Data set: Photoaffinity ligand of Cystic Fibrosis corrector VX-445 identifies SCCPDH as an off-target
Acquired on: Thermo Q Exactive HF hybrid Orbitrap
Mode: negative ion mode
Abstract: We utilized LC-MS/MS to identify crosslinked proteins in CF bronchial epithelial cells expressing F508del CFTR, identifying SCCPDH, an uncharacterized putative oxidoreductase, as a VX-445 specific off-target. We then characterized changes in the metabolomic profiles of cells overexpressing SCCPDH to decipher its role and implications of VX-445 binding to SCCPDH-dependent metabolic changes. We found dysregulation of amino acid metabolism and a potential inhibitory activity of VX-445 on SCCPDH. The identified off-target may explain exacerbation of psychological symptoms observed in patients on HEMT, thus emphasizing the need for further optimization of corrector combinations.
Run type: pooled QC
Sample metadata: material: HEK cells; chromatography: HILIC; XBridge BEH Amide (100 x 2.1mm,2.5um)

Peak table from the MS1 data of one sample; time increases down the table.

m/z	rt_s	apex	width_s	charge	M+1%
257.948	118	5.2e4	4	-	-
288.966	118	4.2e4	3	-	-
310.947	118	3.7e4	3	-	-
158.082	118	3.3e4	5	-	-
99.009	118	7.4e4	4	-	-
216.944	118	6.3e4	5	-	-
300.992	119	4.3e4	9	-	-
171.066	119	3.8e4	5	-	-
235.919	119	1.8e4	5	-	-
312.948	119	1.8e4	3	-	-
290.966	119	1.8e4	3	-	-
218.944	119	1.7e4	4	-	-
172.954	119	1.9e4	5	-	-
269.006	119	1.8e4	14	-	-
201.997	120	1.0e5	3	-	-
141.867	120	6.8e4	3	-	-
143.864	120	4.4e4	3	-	-
178.050	120	2.9e4	5	-	-
342.088	120	2.6e4	6	-	-
255.822	120	2.2e4	6	-	-
257.819	120	2.1e4	6	-	-
191.855	120	2.1e4	2	-	-
189.858	120	1.3e5	3	-	-
233.934	120	6.5e4	3	-	-
236.093	120	3.8e4	4	-	-
235.934	120	2.2e4	3	-	-
215.005	121	6.9e4	7	-	-
199.805	121	1.7e4	4	-	-
168.999	121	1.1e5	7	-	-
298.930	121	6.2e4	3	-	-
296.930	121	1.9e4	4	-	-
300.926	121	2.4e4	4	-	-
150.988	122	4.1e4	6	-	-
438.026	122	2.7e4	5	-	-
110.975	122	1.1e5	5	-	-
248.922	122	7.8e4	7	-	-
130.058	122	3.2e4	10	-	-
222.830	122	1.8e4	7	-	-
159.886	123	3.3e4	6	-	-
385.848	123	1.7e4	5	-	-
